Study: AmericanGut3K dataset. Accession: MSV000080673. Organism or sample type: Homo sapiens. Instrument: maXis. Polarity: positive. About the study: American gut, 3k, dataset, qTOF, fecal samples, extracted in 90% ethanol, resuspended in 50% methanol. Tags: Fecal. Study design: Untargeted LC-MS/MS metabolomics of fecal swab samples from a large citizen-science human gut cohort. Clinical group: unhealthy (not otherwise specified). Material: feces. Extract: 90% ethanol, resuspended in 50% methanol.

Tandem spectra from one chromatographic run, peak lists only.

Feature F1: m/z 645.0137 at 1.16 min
173.0709=510 | 191.1207=732 | 258.0793=599 | 282.1491=577 | 381.1321=577 | 411.4282=710 | 481.0199=510 | 484.0146=622 | 523.9319=577 | 532.9922=710 | 544.1218=577 | 586.8489=643 | 615.8582=732 | 645.0095=999

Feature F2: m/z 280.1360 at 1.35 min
116.0713=885 | 117.0750=89 | 120.0773=53 | 121.1046=58 | 136.0419=62 | 136.0772=999 | 137.0798=190 | 161.0829=47 | 207.1227=61 | 216.0009=48 | 234.1052=50 | 262.0953=50 | 263.1435=59 | 263.9243=61

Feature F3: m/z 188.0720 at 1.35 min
116.0605=103 | 118.9495=88 | 128.1067=159 | 131.9782=106 | 142.0639=133 | 144.0764=124 | 145.1363=236 | 146.0403=124 | 146.0606=203 | 163.0170=109 | 170.0648=94 | 175.0965=118 | 181.9535=171 | 188.0711=999

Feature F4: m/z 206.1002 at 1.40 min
118.0664=122 | 132.0801=65 | 144.0829=117 | 146.0611=229 | 159.0935=52 | 170.0622=40 | 188.0718=999 | 189.0757=109

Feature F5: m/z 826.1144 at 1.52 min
188.0786=75 | 205.0967=403 | 206.1051=180 | 311.9557=72 | 334.0676=90 | 373.9578=92 | 404.9800=72 | 540.0042=90 | 595.2971=72 | 621.9476=92 | 622.0318=999 | 622.9528=81 | 623.0241=313 | 655.3832=96

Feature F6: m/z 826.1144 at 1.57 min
188.0674=121 | 204.9742=42 | 205.0988=116 | 227.0801=41 | 307.0820=56 | 353.9763=48 | 567.9995=51 | 621.9453=53 | 622.0279=999 | 623.0287=130 | 673.8855=58 | 738.4366=41

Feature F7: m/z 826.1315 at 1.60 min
82.9439=117 | 127.0395=138 | 142.0595=145 | 188.0717=389 | 205.0989=317 | 221.1181=117 | 289.0935=141 | 452.9988=131 | 549.7864=138 | 564.8345=176 | 622.0287=999 | 634.7558=117 | 643.9842=152 | 650.6132=141

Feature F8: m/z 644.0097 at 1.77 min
181.0852=109 | 267.0222=91 | 305.9998=119 | 355.1399=122 | 386.4744=97 | 402.1246=94 | 411.1263=94 | 463.9255=103 | 562.1889=100 | 562.3584=97 | 565.4151=119 | 602.0215=190 | 603.0303=131 | 644.0059=999

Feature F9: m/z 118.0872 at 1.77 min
94.9328=57 | 118.0874=999

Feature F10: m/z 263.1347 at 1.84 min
86.0971=172 | 130.0928=98 | 144.0837=80 | 156.0499=61 | 159.0868=87 | 168.9234=80 | 204.0861=85 | 206.0117=61 | 209.0939=72 | 210.1200=69 | 219.1246=61 | 240.0177=64 | 261.1291=999 | 261.3043=66

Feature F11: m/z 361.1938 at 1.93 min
85.0279=243 | 86.0982=237 | 199.1829=504 | 200.1281=999 | 218.1392=209 | 269.0956=295 | 307.1637=338 | 325.1747=230 | 337.2010=172 | 350.1306=252 | 351.1301=209 | 359.1327=725 | 359.1944=689 | 361.1934=372

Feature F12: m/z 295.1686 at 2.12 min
86.0985=220 | 112.0772=104 | 119.0498=85 | 136.0752=999 | 137.0829=129 | 141.0974=121 | 158.0616=91 | 179.0801=85 | 183.1455=88 | 212.9058=96 | 226.1351=132 | 230.0790=88 | 293.1718=88 | 295.1680=370

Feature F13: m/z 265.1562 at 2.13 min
86.0978=63 | 120.0821=999 | 121.0862=79 | 132.0976=81 | 133.0721=54 | 147.1128=59 | 180.1051=71 | 203.1035=55 | 213.9898=55 | 215.1475=60 | 219.1484=62 | 221.0555=78 | 224.2396=76 | 265.1570=536

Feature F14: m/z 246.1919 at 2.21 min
86.0972=999 | 132.0990=53 | 147.1149=94 | 172.1076=45 | 176.0290=47 | 180.9939=50 | 191.0697=42 | 227.1773=47 | 246.1887=124

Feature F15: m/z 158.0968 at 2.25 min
74.9386=77 | 78.9974=60 | 93.0695=86 | 106.9902=83 | 112.0801=97 | 116.9343=117 | 119.9591=80 | 125.0026=371 | 129.0682=103 | 134.9885=63 | 135.9460=123 | 136.1044=111 | 143.0740=411 | 158.0977=999

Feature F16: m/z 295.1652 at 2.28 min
84.0471=90 | 86.0973=249 | 106.0691=92 | 130.0907=133 | 136.0350=104 | 136.0768=999 | 165.0571=121 | 172.0777=94 | 187.1120=119 | 222.0949=102 | 232.1416=121 | 248.1010=121 | 249.1558=94 | 295.1682=697

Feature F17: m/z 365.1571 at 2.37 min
305.1602=147 | 363.1636=999 | 365.1576=436

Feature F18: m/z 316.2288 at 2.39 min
97.1010=535 | 102.0908=703 | 129.1048=851 | 159.1144=999 | 177.1212=302 | 186.1187=295 | 187.1063=816 | 195.0858=380 | 197.1362=302 | 201.1247=295 | 228.1774=274 | 281.1628=324 | 290.1788=281 | 309.0839=295

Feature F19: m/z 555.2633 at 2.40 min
213.0865=69 | 228.1278=74 | 230.1143=282 | 231.1174=98 | 311.1688=54 | 327.1748=71 | 327.2047=52 | 332.1514=61 | 350.0806=57 | 374.0743=62 | 393.2117=275 | 512.2667=65 | 553.1999=96 | 555.2667=999

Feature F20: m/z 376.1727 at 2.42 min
86.0949=166 | 129.0773=133 | 143.1164=126 | 164.1062=139 | 200.1337=179 | 219.1320=169 | 226.0898=120 | 255.1583=126 | 257.0793=113 | 319.1365=133 | 323.1946=149 | 363.7812=189 | 373.7305=169 | 376.1736=999

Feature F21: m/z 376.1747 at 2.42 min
116.0703=103 | 123.1208=96 | 200.1056=83 | 200.1324=178 | 216.1155=79 | 229.1210=85 | 234.1163=85 | 235.1214=94 | 245.1868=131 | 259.1641=103 | 323.1943=133 | 341.2088=197 | 359.2220=130 | 376.1748=999

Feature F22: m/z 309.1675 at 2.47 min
86.0976=165 | 109.0457=73 | 119.0830=77 | 143.1147=75 | 160.0141=73 | 215.1428=90 | 217.0237=90 | 239.1419=86 | 243.0132=88 | 264.1580=75 | 272.1764=73 | 307.1825=157 | 307.2082=77 | 309.1677=999

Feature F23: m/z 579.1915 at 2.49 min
141.1061=68 | 205.1355=57 | 219.1167=63 | 293.0130=999 | 294.0183=116 | 295.0099=131 | 307.1518=66 | 309.1695=109 | 329.1072=64 | 351.1261=81 | 366.2213=68 | 465.1019=56 | 577.1458=61 | 577.3283=96

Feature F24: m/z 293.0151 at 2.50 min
84.0808=133 | 143.0478=82 | 175.0827=76 | 191.1121=80 | 193.1393=128 | 199.9545=140 | 204.9781=76 | 213.0414=78 | 214.1038=80 | 217.0276=78 | 226.0649=76 | 246.1321=87 | 269.0383=89 | 293.0168=999

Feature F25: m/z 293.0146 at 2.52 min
79.0567=88 | 120.0825=136 | 132.0859=81 | 181.1045=98 | 205.0956=111 | 214.0229=86 | 242.1836=91 | 248.1590=156 | 278.0856=83 | 280.1393=111 | 283.1995=86 | 288.1080=91 | 290.1482=103 | 293.0163=999

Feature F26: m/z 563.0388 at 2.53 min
196.0950=73 | 271.0305=112 | 293.0153=999 | 294.0166=120 | 294.1154=61 | 334.1790=61 | 341.0946=61 | 361.6700=82 | 401.0471=68 | 448.2341=96 | 451.7617=81 | 481.2647=90 | 561.2481=67 | 561.3188=71

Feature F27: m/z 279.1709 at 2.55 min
86.0995=83 | 120.0826=999 | 133.0139=101 | 134.0596=83 | 147.0450=90 | 147.1076=111 | 170.0248=98 | 209.0398=108 | 210.0861=147 | 227.0538=111 | 230.1599=157 | 237.1075=85 | 250.1565=142 | 257.1754=85

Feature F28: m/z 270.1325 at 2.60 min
95.0870=68 | 129.1017=49 | 139.1147=52 | 156.0117=46 | 157.0999=33 | 179.1121=31 | 217.1745=39 | 221.1508=43 | 223.1717=120 | 235.1683=204 | 241.1888=41 | 253.1838=59 | 262.1201=35 | 270.1308=999

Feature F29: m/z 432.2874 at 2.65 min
89.0607=215 | 133.0863=380 | 177.1128=192 | 221.1406=54 | 415.2546=999 | 416.2608=152 | 432.2809=370

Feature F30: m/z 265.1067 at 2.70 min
116.0723=90 | 129.1049=74 | 130.0750=99 | 135.0840=96 | 205.0251=124 | 220.0770=87 | 220.1342=108 | 221.1056=90 | 238.0947=77 | 238.1218=90 | 241.3018=111 | 246.0811=93 | 256.0970=102 | 265.1047=999

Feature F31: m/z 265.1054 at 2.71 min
110.0736=211 | 117.0697=93 | 120.0793=192 | 123.0424=93 | 124.0405=93 | 157.0511=160 | 201.0854=93 | 205.1241=102 | 215.0700=96 | 224.0635=102 | 232.1122=96 | 233.1017=122 | 247.1297=109 | 265.1057=999

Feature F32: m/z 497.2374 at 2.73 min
437.2411=127 | 439.2482=49 | 495.1062=42 | 495.1552=53 | 495.2419=999 | 497.2369=646

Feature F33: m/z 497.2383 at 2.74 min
437.2377=127 | 495.2418=999 | 497.2379=190

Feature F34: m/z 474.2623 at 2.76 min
87.0471=59 | 89.0610=366 | 103.0430=61 | 130.0657=62 | 133.0871=419 | 166.0879=60 | 177.1137=113 | 195.1248=71 | 221.1442=95 | 229.1531=99 | 235.1170=59 | 415.2614=64 | 459.2785=999 | 460.2874=170

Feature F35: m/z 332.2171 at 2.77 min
86.0973=466 | 116.0715=127 | 129.0549=89 | 132.0984=141 | 160.1308=131 | 173.1281=963 | 195.1369=117 | 199.1478=83 | 201.1239=999 | 202.1255=129 | 245.1764=99 | 267.1296=77 | 325.1054=81 | 332.2196=159

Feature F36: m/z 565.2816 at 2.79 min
102.0599=76 | 161.1449=65 | 237.1710=67 | 290.0719=74 | 336.1541=60 | 359.1866=78 | 435.0960=78 | 450.1408=106 | 503.3138=69 | 549.1693=65 | 562.1774=64 | 563.2131=72 | 563.3225=58 | 565.2894=999

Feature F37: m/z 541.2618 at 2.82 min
312.1600=44 | 481.2605=109 | 482.2615=57 | 539.1553=48 | 539.2678=999 | 541.2614=663

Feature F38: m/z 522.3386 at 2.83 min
89.0604=471 | 133.0868=445 | 177.1126=178 | 221.1395=99 | 265.1668=66 | 503.3073=999 | 504.3122=275 | 505.3129=43 | 520.3337=847

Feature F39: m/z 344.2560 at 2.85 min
86.0967=597 | 185.1654=970 | 186.1738=259 | 199.1808=182 | 213.1611=999 | 214.1639=282 | 227.1755=170 | 229.1583=173 | 231.1734=188 | 245.1937=167 | 284.1151=159 | 327.2206=144 | 342.1993=356 | 342.2457=335

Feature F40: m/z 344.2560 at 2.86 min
86.0969=652 | 160.1317=100 | 183.1516=180 | 185.1665=999 | 186.1481=100 | 199.1790=185 | 213.1587=941 | 229.1563=147 | 230.1373=112 | 231.1700=110 | 245.1903=110 | 262.1480=102 | 342.1612=105 | 342.2482=122

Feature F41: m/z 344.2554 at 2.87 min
86.0974=515 | 87.0999=88 | 160.1322=113 | 183.1532=102 | 185.1656=695 | 186.1688=99 | 199.1766=122 | 213.1615=999 | 227.1784=117 | 229.1564=97 | 231.1688=125 | 245.1840=168 | 247.0832=91 | 344.2506=167

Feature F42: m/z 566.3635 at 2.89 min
89.0606=190 | 133.0869=235 | 177.1137=121 | 221.1383=40 | 547.3327=633 | 548.3350=175 | 549.3398=48 | 564.3594=999 | 566.3655=78

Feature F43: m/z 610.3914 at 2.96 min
89.0601=230 | 133.0870=276 | 177.1134=139 | 591.3590=400 | 592.3643=114 | 593.3680=40 | 608.3839=999 | 610.3905=74

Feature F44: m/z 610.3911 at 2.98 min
89.0602=229 | 133.0869=226 | 177.1131=91 | 591.3589=455 | 592.3647=128 | 608.3859=999 | 610.3926=66

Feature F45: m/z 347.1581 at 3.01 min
143.1190=96 | 146.1215=94 | 152.0605=75 | 157.1358=83 | 166.0914=67 | 200.0828=79 | 204.0614=161 | 257.7717=69 | 264.0078=92 | 302.9702=79 | 314.1417=69 | 316.0112=102 | 334.1087=79 | 347.1569=999

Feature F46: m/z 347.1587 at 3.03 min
85.0300=60 | 86.0948=83 | 120.0812=80 | 148.0798=132 | 150.0954=100 | 169.1047=60 | 173.1354=62 | 182.0594=157 | 204.0627=71 | 275.2081=83 | 299.0941=69 | 325.1493=60 | 345.1489=101 | 347.1591=999

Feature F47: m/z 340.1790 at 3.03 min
86.0973=29 | 89.0593=35 | 144.0791=20 | 177.1118=27 | 178.0863=20 | 179.1081=19 | 182.0850=20 | 259.1014=36 | 314.1400=20 | 320.1038=19 | 321.1545=26 | 324.2085=22 | 338.1714=31 | 340.1787=999

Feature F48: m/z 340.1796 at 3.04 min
89.0608=56 | 133.0875=35 | 136.0789=19 | 144.0789=25 | 147.1188=21 | 159.9435=21 | 166.0962=19 | 174.0145=22 | 176.1044=19 | 180.1035=20 | 269.3038=20 | 309.7780=24 | 338.1774=41 | 340.1789=999

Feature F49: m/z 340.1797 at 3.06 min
84.0791=49 | 89.0596=82 | 130.0864=70 | 144.0777=52 | 180.1032=52 | 182.0800=64 | 191.1179=52 | 197.1382=51 | 239.1683=59 | 321.1541=56 | 338.1017=73 | 338.1707=88 | 338.6774=63 | 340.1798=999

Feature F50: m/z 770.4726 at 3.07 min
87.0443=84 | 89.0608=572 | 133.0873=607 | 145.0867=178 | 177.1099=98 | 401.1466=76 | 679.2252=72 | 720.7972=76 | 723.8319=76 | 753.4524=347 | 754.4436=80 | 758.8698=92 | 768.3478=84 | 770.4774=999

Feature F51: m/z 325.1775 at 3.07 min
130.0623=116 | 136.0776=195 | 164.0725=980 | 165.0867=114 | 175.1068=141 | 177.1060=203 | 182.0810=999 | 183.0908=157 | 189.0699=165 | 191.1215=116 | 232.0065=111 | 237.0950=122 | 281.0822=141 | 323.1536=114

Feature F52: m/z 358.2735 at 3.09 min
86.0979=523 | 89.0601=999 | 133.0870=922 | 155.1040=333 | 166.0909=626 | 177.1151=490 | 188.1057=556 | 189.1111=283 | 199.1282=253 | 199.1819=500 | 221.1434=280 | 227.1744=659 | 232.1269=350 | 351.2014=976

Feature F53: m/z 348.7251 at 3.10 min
89.0607=999 | 102.0682=237 | 120.0831=219 | 124.0824=228 | 133.0877=698 | 155.1005=485 | 157.1348=117 | 166.0892=126 | 177.1127=871 | 188.1040=155 | 199.1241=206 | 221.1352=215 | 279.1650=140 | 347.1923=164

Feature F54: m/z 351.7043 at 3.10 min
86.0973=265 | 89.0617=999 | 118.0745=98 | 120.0843=115 | 133.0854=699 | 144.0831=162 | 166.0550=103 | 166.0920=868 | 177.1114=476 | 188.1076=424 | 210.1161=124 | 217.1025=134 | 222.1472=171 | 350.1881=101

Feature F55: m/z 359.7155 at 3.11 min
86.0987=222 | 89.0603=999 | 133.0857=624 | 144.0779=547 | 166.0907=191 | 177.1151=405 | 188.1049=588 | 199.1848=225 | 210.1189=188 | 227.1771=541 | 232.1301=256 | 245.1839=189 | 347.1702=117 | 351.2042=481

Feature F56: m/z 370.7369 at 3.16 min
89.0622=535 | 102.0699=138 | 120.0822=175 | 124.0816=242 | 133.0860=999 | 146.0950=199 | 155.1009=354 | 166.0893=199 | 177.1144=702 | 188.1064=149 | 190.0318=119 | 199.1253=155 | 221.1418=278 | 362.2098=123

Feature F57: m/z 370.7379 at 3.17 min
86.0987=125 | 87.0450=173 | 89.0611=999 | 102.0680=405 | 110.0598=99 | 120.0819=123 | 124.0814=230 | 133.0868=869 | 166.0912=208 | 177.1141=660 | 199.1277=227 | 221.1404=365 | 283.1680=109 | 289.1739=133

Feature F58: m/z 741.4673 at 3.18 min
89.0602=613 | 131.0733=127 | 133.0867=671 | 134.0907=142 | 177.1145=347 | 178.1174=139 | 229.1018=81 | 244.0990=120 | 326.0038=86 | 353.2265=97 | 627.3478=88 | 723.4355=594 | 724.4382=294 | 741.4703=999

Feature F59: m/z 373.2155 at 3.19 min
75.0451=135 | 89.0609=427 | 132.0809=131 | 133.0872=999 | 144.0852=273 | 150.0936=131 | 166.0969=276 | 170.0618=155 | 177.1130=217 | 187.1097=135 | 188.1048=131 | 227.1073=155 | 371.1638=168 | 371.2180=210

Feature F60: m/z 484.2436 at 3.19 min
120.0801=87 | 140.0678=106 | 168.1069=109 | 171.1186=88 | 179.1064=66 | 194.1076=73 | 205.1015=95 | 269.1953=75 | 357.2432=106 | 359.1558=124 | 481.2762=221 | 482.2435=129 | 482.2839=109 | 484.2481=999

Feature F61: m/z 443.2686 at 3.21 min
89.0611=681 | 101.0596=142 | 133.0867=999 | 134.0885=153 | 145.0858=175 | 177.1183=142 | 183.1150=195 | 185.1637=136 | 187.0999=171 | 245.1857=120 | 249.1500=112 | 283.1742=134 | 441.2392=215 | 441.2921=127

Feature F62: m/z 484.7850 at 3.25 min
89.0597=584 | 133.0877=999 | 177.1131=201 | 180.1022=219 | 393.2110=170 | 395.2878=162 | 437.2336=198 | 465.2812=162 | 465.7757=229 | 473.7943=368 | 476.2755=518 | 476.7725=358 | 477.2732=286 | 482.2761=196

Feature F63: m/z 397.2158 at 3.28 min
126.0927=47 | 197.0875=41 | 198.0941=49 | 212.1087=64 | 272.1291=999 | 273.1340=193 | 397.2111=308

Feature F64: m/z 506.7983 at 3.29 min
89.0614=753 | 133.0870=719 | 177.1113=263 | 241.0910=235 | 283.1729=273 | 393.2065=358 | 423.2435=286 | 437.2404=279 | 454.2623=263 | 487.2968=314 | 487.7976=273 | 488.2956=235 | 498.2843=999 | 498.7786=590

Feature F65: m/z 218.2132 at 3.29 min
79.0550=28 | 83.0742=24 | 106.0894=24 | 107.8497=27 | 112.0882=38 | 117.0714=26 | 165.0984=50 | 188.1252=26 | 195.0213=32 | 200.2031=68 | 211.0857=35 | 212.9541=24 | 214.0502=24 | 218.2133=999

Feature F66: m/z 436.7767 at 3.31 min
80.0563=149 | 89.0600=999 | 102.0715=128 | 133.0867=929 | 134.0897=108 | 164.1040=160 | 166.0886=105 | 177.1115=512 | 186.1219=146 | 199.1281=290 | 221.1415=318 | 265.1685=103 | 428.2596=111 | 435.2212=94

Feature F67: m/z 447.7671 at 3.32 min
89.0609=999 | 133.0880=859 | 166.0891=302 | 177.1137=347 | 188.1037=247 | 193.0514=199 | 199.1240=220 | 265.1638=195 | 417.2364=243 | 428.2555=333 | 428.7584=171 | 436.7611=226 | 437.2804=201 | 439.2544=419

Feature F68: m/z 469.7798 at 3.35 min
89.0605=791 | 133.0857=999 | 166.0891=234 | 177.1128=392 | 188.1028=210 | 210.1187=405 | 221.1427=226 | 232.1315=227 | 450.2665=263 | 458.7866=303 | 459.2864=213 | 461.2708=431 | 461.7737=258 | 467.3043=202

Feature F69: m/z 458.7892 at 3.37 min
89.0607=999 | 133.0860=829 | 146.0989=155 | 155.0989=165 | 166.0889=218 | 177.1133=596 | 180.1023=350 | 188.1055=131 | 199.1241=278 | 210.1162=145 | 221.1393=304 | 305.1904=221 | 450.2722=209 | 457.2311=240

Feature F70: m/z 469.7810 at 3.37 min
89.0593=917 | 124.0827=200 | 133.0870=999 | 144.0775=154 | 166.0904=336 | 177.1132=434 | 188.1072=330 | 221.1407=284 | 243.1583=280 | 450.2768=181 | 461.2596=273 | 461.7686=146 | 467.2490=146 | 469.7811=204

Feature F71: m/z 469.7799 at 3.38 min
89.0611=999 | 111.0702=148 | 126.0930=131 | 133.0888=684 | 155.0966=131 | 156.0760=115 | 177.1165=434 | 178.1172=129 | 210.1161=155 | 221.1396=337 | 232.1315=261 | 265.1449=122 | 450.2731=199 | 461.2683=248

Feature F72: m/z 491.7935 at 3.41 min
89.0608=509 | 133.0876=999 | 177.1118=443 | 188.1061=243 | 193.0508=272 | 210.1167=235 | 221.1351=161 | 232.1310=339 | 251.0906=248 | 475.2229=365 | 480.8060=420 | 481.3065=235 | 483.2832=256 | 483.7836=303

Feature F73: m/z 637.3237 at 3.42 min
89.0610=105 | 164.0610=60 | 197.1161=75 | 211.1263=61 | 269.1310=98 | 271.1433=164 | 285.1646=78 | 343.1667=599 | 344.1732=999 | 345.1758=184 | 469.2634=151 | 470.2554=60 | 635.3078=67 | 637.3213=791

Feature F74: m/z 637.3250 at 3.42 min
133.0867=64 | 226.1448=55 | 271.1427=79 | 285.1578=73 | 343.1654=374 | 344.1715=565 | 345.1766=177 | 469.2592=139 | 470.2697=50 | 497.2050=47 | 634.3802=49 | 634.8454=51 | 635.3056=62 | 637.3207=999

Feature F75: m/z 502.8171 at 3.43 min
89.0606=999 | 131.0700=129 | 133.0867=934 | 155.1016=203 | 166.0916=203 | 175.0961=123 | 177.1117=539 | 178.1186=129 | 210.0923=96 | 221.1406=414 | 243.1499=90 | 254.1422=154 | 494.3084=129 | 501.2597=294

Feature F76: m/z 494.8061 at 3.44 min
89.0613=954 | 90.0637=130 | 133.0864=999 | 134.0929=126 | 155.1005=417 | 177.1141=523 | 193.0477=222 | 199.1263=114 | 221.1389=350 | 265.1704=167 | 396.3278=238 | 398.3435=175 | 475.2320=173 | 493.2795=159

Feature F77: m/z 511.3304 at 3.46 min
89.0609=999 | 120.0820=260 | 133.0853=787 | 166.0868=225 | 177.1157=299 | 178.1213=292 | 221.1363=437 | 232.1328=276 | 494.2933=646 | 495.3110=235 | 502.8124=395 | 503.3221=600 | 505.2912=565 | 509.2381=350

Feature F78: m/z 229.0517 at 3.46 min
77.0052=108 | 86.0975=96 | 100.0727=108 | 119.8504=128 | 128.0631=166 | 129.0617=90 | 145.0678=90 | 157.0648=489 | 165.9454=108 | 185.0609=224 | 195.0567=93 | 207.0361=117 | 226.0261=102 | 229.0502=999

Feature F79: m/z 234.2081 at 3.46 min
87.0446=54 | 117.0763=74 | 119.0520=56 | 120.0834=110 | 137.0610=52 | 146.0646=50 | 156.0724=54 | 163.0428=47 | 166.0865=232 | 184.0779=59 | 186.1871=158 | 202.1055=54 | 207.0453=65 | 234.2082=999

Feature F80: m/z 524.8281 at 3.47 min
89.0611=999 | 133.0880=778 | 144.0772=164 | 166.0958=125 | 177.1127=421 | 188.1051=261 | 199.1338=101 | 219.1245=111 | 221.1402=351 | 232.1261=96 | 243.1511=209 | 353.2173=127 | 516.8221=113 | 523.2713=265

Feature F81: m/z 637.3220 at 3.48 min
126.0912=54 | 164.0736=75 | 180.1031=64 | 212.1317=64 | 271.1446=68 | 285.1623=147 | 293.1846=62 | 343.1660=580 | 344.1738=950 | 469.2597=153 | 512.2377=131 | 634.3522=63 | 635.2791=57 | 637.3267=999

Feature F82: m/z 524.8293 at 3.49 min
87.0449=138 | 89.0610=999 | 102.0689=231 | 133.0869=954 | 155.0993=131 | 177.1131=572 | 188.1067=167 | 199.1287=235 | 221.1390=239 | 243.1535=158 | 265.1619=152 | 283.1766=187 | 516.8207=118 | 523.2941=118

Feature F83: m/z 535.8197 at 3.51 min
87.0452=215 | 89.0607=797 | 133.0857=999 | 144.0779=244 | 166.0889=172 | 175.0962=170 | 177.1124=285 | 180.1017=311 | 193.0507=393 | 218.0546=164 | 243.1529=303 | 298.1682=192 | 527.3094=272 | 534.2823=209

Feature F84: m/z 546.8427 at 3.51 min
89.0591=448 | 133.0869=999 | 166.0931=112 | 177.1131=490 | 188.1059=171 | 199.1264=187 | 210.1174=134 | 221.1394=247 | 232.1308=153 | 243.1524=93 | 265.1638=164 | 538.3294=129 | 545.2886=275 | 546.8367=108

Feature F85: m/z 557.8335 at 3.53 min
89.0609=999 | 133.0871=681 | 144.0796=371 | 155.1018=199 | 166.0904=225 | 177.1147=398 | 221.1375=265 | 276.1609=263 | 546.8405=431 | 547.3510=544 | 549.3230=376 | 549.8168=314 | 555.8555=232 | 557.8293=590

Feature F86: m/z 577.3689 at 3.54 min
89.0610=421 | 133.0870=999 | 177.1120=395 | 193.0528=466 | 210.1167=256 | 221.1407=268 | 254.1401=223 | 265.1674=258 | 560.3453=193 | 563.2563=196 | 568.8592=915 | 569.3592=299 | 571.3336=574 | 577.3755=303

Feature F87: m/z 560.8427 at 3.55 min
89.0609=999 | 124.0829=171 | 133.0880=880 | 134.0916=156 | 155.1002=232 | 177.1130=738 | 180.1028=148 | 193.0515=212 | 199.1281=195 | 221.1390=313 | 243.1556=304 | 553.8358=160 | 558.3273=148 | 559.3287=302

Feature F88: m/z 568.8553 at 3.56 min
89.0599=954 | 131.0776=119 | 133.0868=999 | 177.1139=639 | 188.1004=137 | 199.1294=186 | 221.1402=474 | 243.1543=368 | 265.1664=192 | 295.6925=125 | 309.1930=129 | 565.3738=131 | 567.2870=252 | 568.8582=345

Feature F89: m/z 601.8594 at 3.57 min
89.0606=414 | 124.0821=255 | 133.0876=999 | 177.1147=431 | 221.1286=135 | 243.1546=150 | 590.8629=274 | 591.3687=304 | 593.3483=455 | 593.8428=236 | 594.3517=226 | 599.3737=431 | 599.8718=217 | 601.8634=611

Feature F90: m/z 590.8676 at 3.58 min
89.0601=683 | 133.0870=999 | 175.0979=99 | 177.1142=308 | 187.1215=123 | 188.1033=115 | 221.1407=211 | 230.1453=103 | 232.1333=128 | 243.1509=124 | 295.6912=112 | 353.2242=96 | 589.2959=242 | 590.8627=146

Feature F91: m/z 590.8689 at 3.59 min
87.0442=128 | 89.0609=999 | 124.0830=117 | 133.0869=877 | 177.1143=664 | 188.1079=145 | 210.1181=124 | 221.1401=203 | 243.1578=134 | 254.1484=102 | 309.1924=161 | 353.2095=128 | 589.3134=174 | 590.8688=165
